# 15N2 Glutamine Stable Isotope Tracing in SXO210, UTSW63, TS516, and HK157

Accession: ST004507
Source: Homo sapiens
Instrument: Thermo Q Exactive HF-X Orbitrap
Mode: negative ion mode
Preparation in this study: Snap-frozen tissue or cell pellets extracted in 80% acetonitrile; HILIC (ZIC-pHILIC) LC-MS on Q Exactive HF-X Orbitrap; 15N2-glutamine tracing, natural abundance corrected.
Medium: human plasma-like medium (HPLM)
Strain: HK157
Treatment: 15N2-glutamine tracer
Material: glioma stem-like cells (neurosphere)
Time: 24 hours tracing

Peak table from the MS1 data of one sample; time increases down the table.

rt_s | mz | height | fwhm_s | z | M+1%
346 | 168.948 | 1.0e5 | 8 | - | -
348 | 246.981 | 3.0e5 | 126 | - | -
348 | 162.940 | 2.4e5 | 7 | - | -
348 | 115.003 | 5.5e4 | 19 | - | -
348 | 264.953 | 4.5e4 | 27 | - | -
349 | 166.018 | 2.2e5 | 6 | - | -
349 | 130.051 | 1.9e5 | 8 | - | -
350 | 203.023 | 5.6e4 | 15 | - | -
350 | 126.905 | 5.1e4 | 9 | - | -
350 | 564.931 | 3.6e4 | 12 | - | -
351 | 143.991 | 5.4e5 | 8 | - | -
351 | 387.867 | 3.5e4 | 27 | - | -
352 | 162.940 | 7.6e5 | 5 | - | -
352 | 146.962 | 6.6e4 | 4 | - | -
352 | 324.870 | 3.8e4 | 6 | - | -
352 | 337.870 | 3.7e4 | 13 | - | -
353 | 265.929 | 1.4e5 | 12 | - | -
353 | 101.981 | 1.4e5 | 23 | - | -
353 | 363.906 | 1.2e5 | 12 | - | -
353 | 305.922 | 9.7e4 | 9 | - | -
353 | 251.032 | 8.5e4 | 67 | - | -
353 | 249.955 | 7.3e4 | 12 | - | -
353 | 321.896 | 7.2e4 | 13 | - | -
355 | 148.970 | 9.1e4 | 9 | - | -
355 | 157.970 | 9.1e4 | 9 | - | -
355 | 331.959 | 8.3e4 | 11 | - | -
355 | 164.938 | 5.8e4 | 12 | - | -
355 | 131.090 | 4.8e4 | 7 | - | -
355 | 183.984 | 4.7e4 | 15 | - | -
355 | 241.941 | 4.7e4 | 6 | - | -
355 | 289.948 | 4.0e4 | 12 | - | -
355 | 284.878 | 3.7e4 | 7 | - | -
355 | 363.964 | 3.6e4 | 15 | - | -
355 | 209.977 | 3.5e4 | 7 | - | -
355 | 141.008 | 3.4e4 | 42 | - | -
355 | 273.076 | 3.3e4 | 12 | - | -
356 | 159.965 | 1.1e5 | 15 | - | -
356 | 169.030 | 9.2e4 | 34 | - | -
356 | 281.903 | 7.3e4 | 12 | - | -
356 | 219.977 | 5.4e4 | 11 | - | -
356 | 147.963 | 5.2e4 | 9 | - | -
356 | 366.881 | 5.1e4 | 8 | - | -
356 | 350.907 | 4.8e4 | 7 | - | -
356 | 268.904 | 4.8e4 | 6 | - | -
356 | 223.919 | 4.4e4 | 11 | - | -
356 | 239.893 | 4.0e4 | 11 | - | -
356 | 429.935 | 4.0e4 | 13 | - | -
356 | 419.873 | 3.5e4 | 11 | - | -
356 | 334.933 | 3.4e4 | 6 | - | -
357 | 143.991 | 5.5e5 | 12 | - | -
357 | 347.932 | 1.1e5 | 14 | - | -
357 | 158.959 | 4.8e4 | 12 | - | -
357 | 445.909 | 4.5e4 | 14 | - | -
357 | 379.880 | 4.3e4 | 13 | - | -
358 | 156.963 | 7.1e5 | 11 | - | -
358 | 103.040 | 2.6e5 | 8 | - | -
358 | 403.899 | 4.1e4 | 12 | - | -
359 | 140.985 | 1.9e5 | 9 | - | -
360 | 248.939 | 3.7e4 | 35 | - | -
360 | 101.042 | 3.7e4 | 77 | - | -
363 | 172.958 | 7.5e5 | 16 | - | -
363 | 400.924 | 1.1e5 | 41 | - | -
363 | 109.040 | 3.5e4 | 82 | - | -
364 | 203.082 | 5.4e5 | 5 | 1 | 17
364 | 242.078 | 3.9e4 | 8 | - | -
365 | 564.931 | 5.5e4 | 30 | - | -
365 | 307.067 | 5.2e4 | 8 | - | -
365 | 229.043 | 4.3e4 | 28 | - | -
366 | 466.896 | 7.8e4 | 33 | - | -
366 | 168.949 | 7.4e4 | 11 | - | -
366 | 150.042 | 5.4e4 | 6 | - | -
366 | 141.026 | 4.0e4 | 40 | - | -
366 | 156.955 | 4.0e4 | 9 | - | -
366 | 116.050 | 3.9e4 | 11 | - | -
366 | 301.059 | 3.4e4 | 9 | - | -
368 | 160.061 | 1.0e5 | 8 | - | -
368 | 285.085 | 9.4e4 | 11 | - | -
368 | 241.038 | 5.1e4 | 12 | - | -
368 | 162.982 | 3.5e4 | 73 | - | -
369 | 224.854 | 8.3e4 | 9 | - | -
369 | 225.064 | 8.3e4 | 11 | - | -
369 | 292.965 | 7.4e4 | 7 | - | -
369 | 226.994 | 6.6e4 | 8 | - | -
369 | 374.968 | 6.4e4 | 7 | - | -
369 | 323.041 | 5.6e4 | 9 | - | -
369 | 253.030 | 5.4e4 | 7 | - | -
369 | 270.975 | 5.0e4 | 6 | - | -
369 | 385.114 | 4.8e4 | 30 | - | -
369 | 192.998 | 4.8e4 | 6 | - | -
369 | 151.026 | 4.3e4 | 12 | - | -
369 | 384.834 | 3.9e4 | 9 | - | -
369 | 357.015 | 3.4e4 | 6 | - | -
370 | 201.038 | 3.7e5 | 7 | - | -
370 | 186.045 | 3.4e5 | 6 | - | -
370 | 87.009 | 3.0e5 | 23 | - | -
370 | 187.001 | 2.1e5 | 7 | - | -
370 | 174.002 | 1.9e5 | 7 | - | -
370 | 129.017 | 1.5e5 | 7 | - | -
370 | 211.020 | 1.2e5 | 7 | - | -
370 | 217.011 | 1.2e5 | 6 | - | -
370 | 290.986 | 1.1e5 | 8 | - | -
370 | 193.009 | 8.7e4 | 6 | - | -
370 | 247.013 | 8.1e4 | 7 | - | -
370 | 208.983 | 6.5e4 | 8 | - | -
370 | 390.942 | 6.0e4 | 7 | - | -
370 | 248.918 | 5.0e4 | 7 | - | -
370 | 189.057 | 4.6e4 | 7 | - | -
370 | 190.993 | 4.4e4 | 6 | - | -
370 | 146.983 | 4.3e4 | 7 | - | -
370 | 293.023 | 4.3e4 | 8 | - | -
370 | 306.960 | 4.2e4 | 6 | - | -
370 | 336.971 | 3.7e4 | 20 | - | -
370 | 532.925 | 3.7e4 | 25 | - | -
370 | 141.007 | 3.6e4 | 29 | - | -
370 | 335.033 | 3.6e4 | 5 | - | -
370 | 308.939 | 3.5e4 | 7 | - | -
370 | 232.944 | 3.3e4 | 6 | - | -
371 | 89.009 | 7.0e5 | 8 | - | -
371 | 148.043 | 3.0e5 | 7 | - | -
371 | 89.026 | 2.8e5 | 5 | - | -
371 | 89.026 | 1.8e5 | 7 | - | -
371 | 89.029 | 1.5e5 | 8 | - | -
371 | 230.046 | 1.2e5 | 7 | - | -
371 | 275.012 | 1.1e5 | 6 | - | -
371 | 115.020 | 1.1e5 | 7 | - | -
371 | 320.997 | 9.4e4 | 35 | - | -
371 | 416.898 | 7.5e4 | 35 | - | -
371 | 157.011 | 6.2e4 | 8 | - | -
371 | 231.036 | 5.6e4 | 7 | - | -
371 | 372.989 | 5.2e4 | 7 | - | -
371 | 133.031 | 4.9e4 | 7 | - | -
371 | 384.986 | 4.2e4 | 21 | - | -
371 | 330.921 | 4.1e4 | 7 | - | -
371 | 157.028 | 4.0e4 | 11 | - | -
371 | 189.976 | 3.7e4 | 6 | - | -
371 | 110.007 | 3.6e4 | 15 | - | -
371 | 358.994 | 3.5e4 | 6 | - | -
372 | 89.030 | 9.2e4 | 5 | - | -
372 | 482.927 | 8.5e4 | 42 | - | -
372 | 233.021 | 7.9e4 | 8 | - | -
372 | 564.873 | 3.7e4 | 34 | - | -
373 | 89.029 | 7.9e4 | 9 | - | -
373 | 168.985 | 6.5e4 | 36 | - | -
373 | 466.953 | 5.9e4 | 34 | - | -
373 | 105.019 | 5.2e4 | 8 | - | -
373 | 548.899 | 4.2e4 | 19 | - | -
373 | 580.848 | 3.3e4 | 5 | - | -
375 | 318.921 | 1.8e5 | 46 | - | -
375 | 141.047 | 1.6e5 | 15 | - | -
375 | 450.922 | 5.5e4 | 32 | - | -
376 | 384.951 | 1.1e5 | 44 | - | -
376 | 368.976 | 6.2e4 | 44 | - | -
376 | 119.011 | 6.0e4 | 32 | - | -
376 | 482.870 | 5.9e4 | 39 | - | -
377 | 157.994 | 1.2e5 | 89 | - | -
377 | 442.935 | 1.2e5 | 40 | - | -
377 | 256.995 | 4.9e4 | 23 | - | -
377 | 338.998 | 4.3e4 | 15 | - | -
377 | 145.050 | 4.1e4 | 9 | - | -
377 | 294.960 | 3.7e4 | 89 | - | -
377 | 362.930 | 3.6e4 | 41 | - | -
378 | 201.025 | 6.2e5 | 39 | - | -
378 | 140.986 | 1.9e5 | 9 | - | -
378 | 146.046 | 7.4e4 | 6 | - | -
378 | 524.938 | 7.0e4 | 23 | - | -
378 | 498.902 | 5.7e4 | 32 | - | -
378 | 606.941 | 5.2e4 | 13 | - | -
379 | 142.020 | 4.8e5 | 78 | - | -
379 | 262.955 | 4.5e5 | 74 | - | -
379 | 328.984 | 1.8e5 | 40 | 1 | 12
379 | 143.021 | 9.6e4 | 77 | - | -
379 | 194.940 | 3.6e4 | 29 | - | -
380 | 344.958 | 2.6e5 | 71 | 1 | 13
380 | 173.056 | 9.3e4 | 26 | - | -
380 | 376.963 | 7.0e4 | 41 | - | -
380 | 238.916 | 4.3e4 | 39 | - | -
380 | 458.966 | 4.1e4 | 66 | - | -
380 | 320.919 | 3.8e4 | 71 | - | -
382 | 201.025 | 6.8e5 | 6 | - | -
382 | 141.014 | 8.8e4 | 15 | - | -
382 | 376.906 | 6.1e4 | 41 | - | -
382 | 248.939 | 4.1e4 | 9 | - | -
382 | 352.104 | 4.0e4 | 26 | - | -
382 | 269.212 | 3.3e4 | 8 | - | -
383 | 307.112 | 3.1e5 | 8 | 1 | 17
383 | 229.134 | 1.0e5 | 8 | - | -
383 | 152.002 | 5.3e4 | 8 | - | -
384 | 278.929 | 1.7e5 | 111 | - | -
384 | 426.961 | 1.5e5 | 35 | - | -
384 | 203.023 | 8.3e4 | 40 | - | -
385 | 114.056 | 6.5e5 | 4 | - | -
385 | 360.932 | 1.9e5 | 41 | - | -
385 | 345.015 | 1.1e5 | 29 | - | -
385 | 278.986 | 9.3e4 | 40 | - | -
385 | 334.895 | 7.0e4 | 34 | - | -
386 | 201.013 | 9.6e4 | 8 | - | -
386 | 202.029 | 3.6e4 | 41 | - | -
387 | 74.025 | 2.0e5 | 9 | - | -
387 | 158.989 | 2.0e5 | 91 | - | -
387 | 140.986 | 1.8e5 | 9 | - | -
